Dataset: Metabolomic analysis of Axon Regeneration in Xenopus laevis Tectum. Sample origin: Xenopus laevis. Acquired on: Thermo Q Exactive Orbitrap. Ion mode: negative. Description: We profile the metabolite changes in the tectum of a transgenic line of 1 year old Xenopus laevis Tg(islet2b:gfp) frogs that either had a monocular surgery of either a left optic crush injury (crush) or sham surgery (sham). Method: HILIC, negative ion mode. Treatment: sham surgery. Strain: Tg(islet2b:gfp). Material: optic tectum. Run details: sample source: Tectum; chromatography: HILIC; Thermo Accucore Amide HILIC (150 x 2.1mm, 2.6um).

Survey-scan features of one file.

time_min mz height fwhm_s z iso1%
0.61 112.9823 9.9e3 5 - -
0.61 172.0913 8.9e3 10 - -
0.61 98.9056 8.8e3 12 - -
0.61 84.9499 7.4e3 6 - -
0.61 196.9465 7.3e3 6 - -
0.61 118.0135 7.0e3 7 - -
0.61 144.8927 6.9e3 23 - -
0.61 94.9641 6.6e3 4 - -
0.61 104.9526 6.1e3 7 - -
0.61 260.1406 5.9e3 15 - -
0.61 98.9478 5.7e3 5 - -
0.61 179.8633 5.4e3 17 - -
0.61 214.8796 5.3e3 9 - -
0.61 181.8603 5.2e3 10 - -
0.61 197.8893 4.3e3 7 - -
0.61 311.1690 4.3e3 8 - -
0.61 195.8056 4.2e3 10 - -
0.61 146.8910 4.1e3 28 - -
0.61 87.7368 3.0e3 4 - -
0.61 174.8642 3.0e3 9 - -
0.61 131.0353 2.3e3 12 - -
0.61 134.8680 1.9e3 17 - -
0.61 159.8860 1.7e3 23 - -
0.61 89.0232 1.6e3 9 - -
0.61 789.6211 1.6e3 6 - -
0.61 240.9940 1.5e3 9 - -
0.61 220.0985 1.3e3 10 - -
0.61 94.0032 1.2e3 10 - -
0.62 68.9944 3.0e4 7 - -
0.62 298.9432 2.5e4 5 - -
0.62 125.8992 8.3e3 22 - -
0.62 186.0014 7.9e3 9 - -
0.62 166.0038 5.6e3 20 - -
0.62 210.8837 3.2e3 23 - -
0.62 245.9888 3.1e3 22 - -
0.62 139.8960 2.7e3 12 - -
0.62 308.9644 2.6e3 19 - -
0.62 518.0746 2.5e3 37 - -
0.62 180.8778 2.3e3 16 - -
0.62 245.8529 1.9e3 20 - -
0.62 301.1001 1.5e3 15 - -
0.62 146.9075 1.4e3 9 - -
0.64 148.9517 9.6e3 6 - -
0.64 212.8815 1.3e3 12 - -
0.66 91.0038 1.2e4 5 - -
0.66 87.7321 2.2e3 32 - -
0.66 91.8757 1.6e3 27 - -
0.66 167.0047 1.6e3 26 - -
0.66 210.9003 1.2e3 6 - -
0.67 112.9826 7.6e3 9 - -
0.67 789.5857 2.1e3 20 - -
0.69 144.9909 1.3e4 6 - -
0.69 312.7314 1.3e3 16 - -
0.71 115.0025 1.2e3 12 - -
0.71 247.8905 1.1e3 10 - -
0.73 197.8025 7.0e3 8 - -
0.74 789.5771 1.6e3 10 - -
0.76 220.8140 1.8e4 8 - -
0.76 146.9377 1.7e4 7 - -
0.76 135.9700 1.5e4 4 - -
0.76 186.0014 1.2e4 6 - -
0.76 214.8797 1.1e4 4 - -
0.76 192.9284 8.1e3 9 - -
0.76 443.6787 7.3e3 8 - -
0.76 222.8111 5.5e3 8 - -
0.76 141.8671 4.6e3 8 - -
0.76 246.1248 4.5e3 9 - -
0.76 411.6534 4.3e3 10 - -
0.76 309.9586 4.0e3 7 - -
0.76 143.8642 3.5e3 6 - -
0.76 261.8135 3.4e3 12 - -
0.76 117.0183 3.2e3 13 - -
0.76 452.6799 2.7e3 8 - -
0.76 226.8238 2.2e3 18 - -
0.76 87.7303 1.9e3 19 - -
0.81 107.9927 2.4e4 4 - -
0.81 259.8165 2.3e4 7 - -
0.81 203.7986 2.1e4 14 - -
0.81 197.8029 1.7e4 10 - -
0.81 325.1846 1.7e4 4 - -
0.81 129.9748 1.6e4 4 - -
0.81 218.8169 1.6e4 9 - -
0.81 316.9481 1.5e4 4 - -
0.81 196.9465 1.4e4 5 - -
0.81 116.9274 1.2e4 6 - -
0.81 264.9347 1.2e4 5 - -
0.81 182.8961 1.2e4 3 - -
0.81 203.8440 1.1e4 4 - -
0.81 189.9311 1.1e4 3 - -
0.81 185.8651 9.9e3 7 - -
0.81 235.9260 9.8e3 7 - -
0.81 241.7577 9.7e3 13 - -
0.81 179.9022 9.4e3 4 - -
0.81 222.8296 9.4e3 7 - -
0.81 171.8703 9.3e3 3 - -
0.81 332.9223 9.1e3 5 - -
0.81 215.8682 8.6e3 4 - -
0.81 384.9358 8.1e3 7 - -
0.81 217.8653 8.0e3 5 - -
0.81 161.8491 7.8e3 6 - -
0.81 178.8798 7.5e3 9 - -
0.81 118.9297 6.9e3 8 - -
0.81 225.8971 6.7e3 7 - -
0.81 211.8305 6.6e3 5 - -
0.81 92.9268 6.6e3 7 - -
0.81 163.8462 6.4e3 6 - -
0.81 177.8441 6.3e3 6 - -
0.81 144.9225 6.2e3 5 - -
0.81 157.8622 6.2e3 8 - -
0.81 87.0022 6.1e3 9 - -
0.81 248.8871 6.1e3 8 - -
0.81 224.8267 6.0e3 8 - -
0.81 104.9527 5.7e3 9 - -
0.81 221.9027 5.4e3 5 - -
0.81 265.8512 5.3e3 12 - -
0.81 238.9316 5.2e3 7 - -
0.81 452.9234 5.2e3 8 - -
0.81 168.8748 5.0e3 9 - -
0.81 267.9531 4.7e3 8 - -
0.81 258.9161 4.6e3 8 - -
0.81 208.8368 4.5e3 9 - -
0.81 119.9459 4.5e3 5 - -
0.81 146.9650 4.3e3 7 - -
0.81 182.8994 4.2e3 9 - -
0.81 249.9423 4.2e3 12 - -
0.81 181.8993 4.1e3 5 - -
0.81 94.9239 4.1e3 9 - -
0.81 504.7114 4.0e3 9 - -
0.81 506.7080 4.0e3 8 - -
0.81 253.8269 3.9e3 13 - -
0.81 413.6504 3.8e3 8 - -
0.81 258.8191 3.8e3 7 - -
0.81 178.9037 3.8e3 9 - -
0.81 194.9238 3.7e3 7 - -
0.81 335.7969 3.6e3 3 - -
0.81 336.8592 3.5e3 13 - -
0.81 179.8401 3.5e3 6 - -
0.81 326.8303 3.4e3 9 - -
0.81 490.0719 3.3e3 10 - -
0.81 415.6472 3.3e3 7 - -
0.81 98.9056 3.1e3 8 - -
0.81 172.9406 2.8e3 10 - -
0.81 88.0028 2.8e3 6 - -
0.81 172.8704 2.7e3 9 - -
0.81 232.9317 2.6e3 17 - -
0.81 138.9059 2.5e3 19 - -
0.81 468.8971 2.5e3 16 - -
0.81 87.7313 2.3e3 42 - -
0.81 508.7050 2.2e3 14 - -
0.81 250.8842 2.2e3 16 - -
0.81 325.8334 2.2e3 12 - -
0.81 245.7525 1.9e3 13 - -
0.81 318.7983 1.8e3 10 - -
0.81 115.9196 1.7e3 3 - -
0.81 789.5461 1.3e3 14 - -
0.83 159.8779 4.3e3 15 - -
0.83 204.7911 2.6e3 10 - -
0.83 87.7328 2.6e3 5 - -
0.83 197.7779 2.5e3 14 - -
0.87 199.8350 1.3e3 7 - -
0.88 333.7998 2.3e3 13 - -
0.92 248.9605 3.3e4 4 - -
0.92 173.0907 3.3e4 4 - -
0.92 325.1846 3.1e4 4 1 23
0.92 128.9585 3.0e4 4 - -
0.92 231.9315 2.7e4 4 - -
0.92 311.1689 2.6e4 5 1 13
0.92 68.9944 2.2e4 5 - -
0.92 159.8443 2.1e4 4 - -
0.92 157.8716 1.7e4 4 - -
0.92 316.9480 1.5e4 4 - -
0.92 126.8799 1.5e4 4 - -
0.92 339.2001 1.4e4 5 1 22
0.92 297.1532 1.3e4 4 - -
0.92 182.8961 1.3e4 9 - -
0.92 189.9310 1.3e4 4 - -
0.92 128.8770 1.2e4 4 - -
0.92 129.9748 1.2e4 4 - -
0.92 116.9274 1.1e4 4 - -
0.92 169.8732 1.0e4 5 - -
0.92 203.8439 1.0e4 5 - -
0.92 136.9088 1.0e4 10 - -
0.92 265.1481 9.2e3 4 - -
0.92 126.9040 8.9e3 4 - -
0.92 384.9356 8.7e3 4 - -
0.92 161.8490 8.6e3 4 - -
0.92 186.0014 8.1e3 6 - -
0.92 163.8461 7.3e3 6 - -
0.92 177.8441 7.3e3 4 - -
0.92 239.7602 6.9e3 15 - -
0.92 245.9474 6.8e3 14 - -
0.92 192.9283 6.8e3 4 - -
0.92 195.8055 6.5e3 16 - -
0.92 174.8642 6.5e3 9 - -
0.92 187.0413 6.0e3 8 - -
0.92 211.0179 5.1e3 4 - -
0.92 289.7438 4.0e3 9 - -
0.92 159.8592 4.0e3 10 - -
0.92 226.8013 3.8e3 5 - -
0.92 232.7637 3.7e3 9 - -
0.92 125.8718 3.6e3 6 - -
0.92 182.9963 3.6e3 6 - -
0.92 146.9650 3.1e3 8 - -
0.92 488.0750 3.0e3 13 - -
0.92 223.8997 2.9e3 10 - -
0.92 400.9095 2.6e3 17 - -
0.92 186.8635 2.6e3 16 - -
0.92 170.8718 2.5e3 21 - -
0.92 170.8325 2.2e3 19 - -
0.92 789.5600 2.0e3 14 - -
0.92 203.9364 2.0e3 13 - -
0.92 195.8007 1.4e3 12 - -
0.92 197.7702 1.3e3 7 - -
0.94 92.0058 2.9e4 4 - -
0.94 166.8328 1.6e4 4 - -
0.94 82.9529 1.1e4 4 - -
0.94 93.0067 9.6e3 4 - -
0.94 84.9499 3.9e3 4 - -
0.94 287.7467 3.8e3 6 - -
1.01 155.8733 3.2e4 4 - -
1.01 180.8990 3.0e4 4 - -
1.01 146.9377 2.3e4 6 - -
1.01 157.8717 1.3e4 4 - -
1.01 224.8032 1.1e4 5 - -
1.01 128.8770 1.0e4 4 - -
1.01 183.8477 9.0e3 9 - -
1.01 238.8581 7.7e3 5 - -
1.01 258.9160 6.4e3 9 - -
1.01 162.8347 6.4e3 8 - -
1.01 221.8003 6.1e3 8 - -
1.01 185.8448 5.4e3 5 - -
1.01 232.7635 5.1e3 5 - -
1.01 159.8686 4.6e3 4 - -
1.01 226.8012 4.3e3 12 - -
1.01 230.7661 4.2e3 5 - -
1.01 240.8552 4.1e3 6 - -
1.01 234.7614 4.1e3 7 - -
1.01 178.8147 3.8e3 9 - -
1.06 112.9865 5.5e3 13 - -
1.08 186.0014 1.1e4 10 - -
1.08 91.0039 3.2e3 6 - -
1.08 87.7356 1.6e3 7 - -
1.08 334.0881 1.2e3 6 - -
1.09 789.6080 1.8e3 17 - -
1.11 185.8650 7.5e3 15 - -
1.11 332.0911 3.6e3 5 - -
1.18 224.8266 2.1e4 5 - -
1.18 216.8766 1.4e4 5 - -
1.22 196.8109 2.8e4 14 - -
1.22 226.9782 1.8e4 9 - -
1.22 259.8164 1.4e4 4 - -
1.22 160.8428 1.3e4 3 - -
1.22 180.8990 1.3e4 4 - -
1.22 197.8025 1.2e4 6 - -
1.22 128.9585 1.2e4 4 - -
1.22 141.8671 1.2e4 9 - -
1.22 197.8127 1.1e4 4 - -
1.22 172.8671 9.2e3 4 - -
1.22 143.8641 8.0e3 10 - -
1.22 231.9315 7.9e3 4 - -
1.22 119.9459 6.6e3 6 - -
1.22 325.1846 5.9e3 5 - -
1.22 196.9465 5.3e3 5 - -
1.22 199.8094 5.0e3 12 - -
1.22 214.1346 4.3e3 14 - -
1.22 219.0966 4.1e3 10 - -
1.22 253.8268 3.6e3 6 - -
1.22 194.9881 3.6e3 12 - -
1.22 177.8648 3.3e3 12 - -
1.22 256.8220 3.1e3 6 - -
1.22 210.8836 2.9e3 13 - -
1.22 105.9591 1.8e3 5 - -
1.22 635.7063 1.8e3 5 - -
1.22 126.9348 1.3e3 10 - -
1.22 441.6809 1.2e3 12 - -
1.22 400.9095 1.1e3 5 - -
1.23 212.8842 1.9e4 4 - -
1.25 197.8893 1.1e4 8 - -
1.25 210.0614 8.4e3 9 - -
1.25 197.8030 7.2e3 6 - -
1.25 202.8020 4.6e3 10 - -
1.25 82.9529 4.3e3 7 - -
1.25 144.8937 1.3e3 5 - -
1.27 226.8237 3.1e4 6 - -
1.27 186.8970 1.7e4 6 - -
1.27 188.8940 6.4e3 5 - -
1.27 87.7302 2.2e3 9 - -
1.27 209.9186 1.7e3 5 - -
1.29 112.1209 1.1e3 45 - -
1.30 129.9748 3.4e4 4 - -
1.30 218.0932 3.1e4 9 - -
1.30 92.0058 2.9e4 4 - -
1.30 196.8109 2.8e4 6 - -
1.30 213.8827 2.6e4 4 - -
1.30 164.8353 2.6e4 8 - -
1.30 186.0014 2.4e4 9 - -
1.30 224.9085 2.3e4 5 - -
1.30 137.0082 1.8e4 5 - -
1.30 157.8716 1.5e4 5 - -
1.30 213.9163 1.5e4 4 - -
1.30 128.9585 1.4e4 4 - -
1.30 175.9806 1.3e4 4 - -
1.30 93.0067 1.3e4 8 - -
1.30 162.9391 1.2e4 4 - -
1.30 197.9627 1.1e4 4 - -
1.30 207.9182 1.1e4 9 - -
1.30 195.9054 1.1e4 5 - -
1.30 164.0041 8.4e3 9 - -
1.30 232.8584 8.2e3 7 - -
1.30 122.8930 7.3e3 6 - -
1.30 195.8053 6.9e3 5 - -
1.30 248.9219 6.9e3 6 - -
1.30 176.8362 6.7e3 5 - -
1.30 159.8859 6.5e3 4 - -
1.30 161.8749 6.1e3 10 - -
1.30 186.8636 6.1e3 4 - -
1.30 242.8960 6.1e3 4 - -
1.30 195.8154 5.8e3 19 - -
1.30 234.8556 5.7e3 6 - -
1.30 339.2002 5.6e3 5 - -
1.30 215.8768 5.3e3 5 - -
1.30 223.9117 4.7e3 4 - -
1.30 265.8774 4.5e3 7 - -
1.30 226.9089 4.3e3 5 - -
1.30 178.8797 4.2e3 8 - -
1.30 245.9035 4.1e3 5 - -
1.30 161.8490 4.0e3 10 - -
1.30 170.8832 3.8e3 8 - -
1.30 314.1125 3.8e3 8 - -
1.30 138.0046 3.6e3 6 - -
1.30 218.8811 3.5e3 22 - -
1.30 110.9746 2.5e3 5 - -
1.30 211.8305 2.5e3 5 - -
1.30 173.0843 2.2e3 10 - -
1.30 190.0035 2.2e3 16 - -
1.30 103.9186 2.0e3 15 - -
1.30 180.8780 1.1e3 7 - -
1.34 148.9516 1.6e3 13 - -
1.34 789.5635 1.4e3 9 - -
1.36 352.0729 2.9e3 9 - -
1.37 134.8650 2.5e4 5 - -
1.41 129.9748 3.0e4 6 - -
1.41 196.8108 2.6e4 5 - -
1.41 82.9706 1.8e4 4 - -
1.41 93.0067 1.7e4 4 - -
1.41 128.9586 1.3e4 4 - -
1.41 175.9806 1.0e4 4 - -
1.41 325.1846 6.0e3 5 - -
1.41 159.8860 5.2e3 5 - -
1.41 236.0807 5.1e3 6 - -
1.41 196.9466 4.3e3 10 - -
1.41 241.9108 1.9e3 13 - -
1.41 250.8494 1.8e3 16 - -
1.41 171.8311 1.6e3 28 - -
1.41 247.9174 1.6e3 12 - -
1.41 287.7469 1.6e3 10 - -
1.43 87.7303 2.1e3 9 - -
1.46 82.9706 1.3e4 6 - -
1.46 789.5751 1.5e3 15 - -
1.48 191.8546 3.1e4 8 - -
1.48 213.8828 2.9e4 6 - -
1.48 224.9086 2.5e4 6 - -
1.48 209.8334 2.3e4 8 - -
1.48 255.8223 2.2e4 6 - -
1.48 257.8194 2.0e4 6 - -
1.48 213.9163 1.8e4 6 - -
1.48 186.0014 1.6e4 4 - -
1.48 276.8680 1.6e4 6 - -
1.48 247.8925 1.5e4 5 - -
1.48 162.9391 1.4e4 5 - -
1.48 157.8716 1.4e4 14 - -
1.48 168.8863 1.4e4 6 - -
1.48 188.8942 1.2e4 5 - -
1.48 207.9183 1.2e4 5 - -
1.48 197.9628 1.2e4 5 - -
1.48 139.0010 1.1e4 9 - -
1.48 159.8779 1.0e4 5 - -
1.48 190.9280 9.7e3 5 - -
1.48 141.8671 9.6e3 5 - -
1.48 209.9487 9.3e3 5 - -
1.48 228.8208 8.9e3 13 - -
1.48 188.8609 8.8e3 6 - -
1.48 148.0065 8.4e3 9 - -
1.48 253.8430 8.4e3 7 - -
1.48 232.8586 7.9e3 8 - -
1.48 135.0038 7.8e3 9 - -
1.48 234.8556 7.7e3 6 - -
1.48 242.8960 7.2e3 6 - -
1.48 159.8860 6.8e3 6 - -
1.48 122.8930 6.7e3 5 - -
1.48 244.8971 6.6e3 10 - -
1.48 231.9315 6.5e3 8 - -
1.48 143.8642 6.1e3 5 - -
1.48 225.8272 6.1e3 5 - -
1.48 259.8778 5.9e3 6 - -
1.48 163.8462 5.4e3 7 - -
1.48 278.8650 5.2e3 6 - -
1.48 215.8768 5.2e3 5 - -
1.48 203.8440 5.0e3 8 - -
1.48 311.1690 4.8e3 14 - -
